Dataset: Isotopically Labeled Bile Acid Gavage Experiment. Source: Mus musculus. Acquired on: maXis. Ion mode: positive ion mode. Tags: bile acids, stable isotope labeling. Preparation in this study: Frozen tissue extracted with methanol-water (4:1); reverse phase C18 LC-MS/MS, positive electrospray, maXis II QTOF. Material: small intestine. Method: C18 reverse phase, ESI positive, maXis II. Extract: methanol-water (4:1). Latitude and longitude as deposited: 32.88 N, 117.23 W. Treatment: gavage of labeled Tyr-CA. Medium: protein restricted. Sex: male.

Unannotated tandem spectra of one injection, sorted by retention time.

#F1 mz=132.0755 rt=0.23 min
mz,intensity
90.0539,135
102.0903,999
132.0763,86

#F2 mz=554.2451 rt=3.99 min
mz,intensity
494.2232,62
518.2228,133
519.2290,36
536.2327,415
537.2433,165
538.2368,56
554.2448,999

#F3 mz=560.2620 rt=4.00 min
mz,intensity
209.0743,46
524.2430,52
557.2496,45
558.2504,96
560.2615,999

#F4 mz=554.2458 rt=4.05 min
mz,intensity
500.2147,31
518.2239,37
519.2322,30
520.2355,12
520.2672,14
536.2357,283
537.2385,64
538.2339,20
554.2460,999

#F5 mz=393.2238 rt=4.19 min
mz,intensity
211.1409,43
214.9999,29
375.2131,589
376.2157,140
393.2258,999

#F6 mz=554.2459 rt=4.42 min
mz,intensity
148.0035,19
413.2644,17
484.2502,14
500.2122,41
502.2530,15
518.2261,39
520.2690,17
536.2370,102
537.2394,50
538.2375,13
538.2710,12
554.2454,999

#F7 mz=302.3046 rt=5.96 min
mz,intensity
88.0760,57
106.0851,73
107.0850,56
180.9833,41
284.2919,161
302.3046,999

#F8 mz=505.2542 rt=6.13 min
mz,intensity
104.1061,237
146.9812,103
176.9909,112
195.0014,90
299.2585,227
311.2545,54
361.2744,130
362.2747,77
445.2338,999
446.2346,209
447.2361,114
505.2497,103

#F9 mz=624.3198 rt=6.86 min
mz,intensity
176.9905,59
203.0508,44
265.0077,131
283.0179,317
341.3044,275
342.3076,66
357.0541,43
443.2527,241
444.2575,51
461.2632,102
477.9886,45
540.0050,118
622.0280,999
624.3196,149

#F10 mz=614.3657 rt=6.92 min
mz,intensity
122.0580,85
140.0688,162
154.0857,47
158.0800,306
176.0914,155
220.0365,111
294.0720,62
341.3048,999
342.3073,250
443.2528,77
542.3250,118
560.3347,227
561.3337,81

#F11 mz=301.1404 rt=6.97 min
mz,intensity
118.9193,130
136.9296,999
154.9408,632
172.9501,322
190.9595,75
192.9565,160
210.9661,300
228.9759,103

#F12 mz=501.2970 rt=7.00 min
mz,intensity
120.9643,66
195.0014,128
341.3039,441
342.3092,54
381.2969,42
443.2525,146
461.2630,999
462.2666,186
477.2288,63

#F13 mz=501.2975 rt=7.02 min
mz,intensity
120.9668,114
195.0022,155
341.3033,487
342.3074,91
381.2937,47
443.2534,120
461.2645,999
462.2662,173

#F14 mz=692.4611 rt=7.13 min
mz,intensity
149.0717,135
167.0814,197
168.0877,944
177.1012,110
195.1111,670
196.1130,112
213.1224,270
214.1261,75
275.0765,84
293.0889,440
341.3012,467
342.3091,112
352.1633,245
552.3068,77
615.3776,74
633.3876,497
634.3903,156
692.4601,999

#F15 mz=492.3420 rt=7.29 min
mz,intensity
136.0752,50
155.0090,97
165.0513,49
320.3301,999
321.3347,280
322.3350,58
324.3263,103
338.3413,291
339.3444,55
355.3197,356
418.3056,107
474.3382,102
490.2964,44
492.3450,155

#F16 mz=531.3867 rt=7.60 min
mz,intensity
120.9666,72
123.0410,83
128.9545,45
137.0546,54
175.0325,68
195.0012,94
209.0777,57
303.2143,42
343.3083,52
369.3365,321
370.3362,82
395.3518,237
471.2855,133
489.2961,996
490.2991,295
491.2979,45
529.3846,44
531.3864,999

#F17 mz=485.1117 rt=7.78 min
mz,intensity
123.0419,27
209.0789,19
216.9233,17
223.0624,25
227.0405,16
267.1214,19
295.1155,19
485.1112,999

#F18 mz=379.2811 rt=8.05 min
mz,intensity
111.0348,18
112.0406,12
123.0408,15
127.0283,11
129.0470,34
145.0394,28
176.9850,14
179.1075,13
205.0827,16
223.0888,15
305.1346,14
307.1501,11
336.1713,16
337.2044,13
339.2190,27
352.1670,12
363.3168,17
379.2813,999

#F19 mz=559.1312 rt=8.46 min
mz,intensity
111.0793,10
123.0400,21
158.9646,14
209.0776,12
216.9183,10
224.0612,16
226.0414,10
283.0529,15
285.0105,10
287.0101,10
299.0613,12
301.0552,22
355.0669,9
357.0692,15
377.2404,20
431.3618,12
557.4089,11
559.1312,999

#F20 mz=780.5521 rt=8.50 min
mz,intensity
86.0954,98
146.9804,899
184.0720,999
465.2364,40
575.5029,263
576.5086,99
577.5175,46
597.4858,589
598.4872,241
599.4962,130
600.5018,40
721.4787,447
722.4803,197
723.4905,144
780.5525,617

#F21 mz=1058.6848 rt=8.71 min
mz,intensity
264.2643,40
272.2576,51
282.2787,160
536.5009,108
554.5130,613
555.5176,232
572.5248,999
573.5282,388
574.5280,73

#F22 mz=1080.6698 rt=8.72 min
mz,intensity
200.9509,18
216.9222,19
226.9493,57
352.9150,14
780.5538,24
781.5650,20
782.5600,17
806.5632,40
807.5897,19
808.5937,24
1080.6678,999

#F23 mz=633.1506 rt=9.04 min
mz,intensity
158.9633,40
184.8856,16
225.0646,19
226.9491,76
294.8643,22
301.0591,16
323.1445,17
326.1599,15
355.0649,20
357.0693,22
358.0721,15
362.8507,22
633.1499,999

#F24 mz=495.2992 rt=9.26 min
mz,intensity
90.9765,147
123.0401,58
158.9609,110
177.0854,31
179.0675,28
181.0800,31
184.8885,60
193.0899,28
209.0805,27
226.9481,80
233.1189,30
242.8468,52
244.8393,32
252.8886,31
307.1058,29
493.2293,43
495.2991,999

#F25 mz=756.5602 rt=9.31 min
mz,intensity
184.0719,145
185.0751,6
756.5599,999

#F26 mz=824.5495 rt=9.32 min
mz,intensity
184.0717,77
756.5596,999
757.5628,476
758.5663,140

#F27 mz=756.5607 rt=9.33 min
mz,intensity
184.0723,799
185.0760,46
613.5569,35
756.5601,999

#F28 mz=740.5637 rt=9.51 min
mz,intensity
146.9796,73
158.9643,104
184.0719,408
197.0775,61
200.9517,388
216.9265,103
226.9500,194
251.1253,67
336.9247,138
560.5002,121
561.5055,73
597.4944,51
603.5283,176
604.5360,55
684.4929,141
737.4937,74
738.5795,84
740.5674,999

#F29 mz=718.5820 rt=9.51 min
mz,intensity
123.0397,45
174.9508,59
184.0718,999
185.0761,45
200.9500,104
226.9480,82
242.9425,61
252.8745,52
282.2796,83
310.9269,179
318.3024,56
336.9334,54
378.9141,68
538.5225,115
556.5278,55
664.4764,57

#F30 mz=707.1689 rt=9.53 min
mz,intensity
158.9636,34
174.9515,16
184.0720,298
184.8921,12
200.9498,79
226.9503,45
336.9258,29
356.0719,15
362.9246,18
368.8852,13
563.5383,12
705.5306,20
707.1684,999
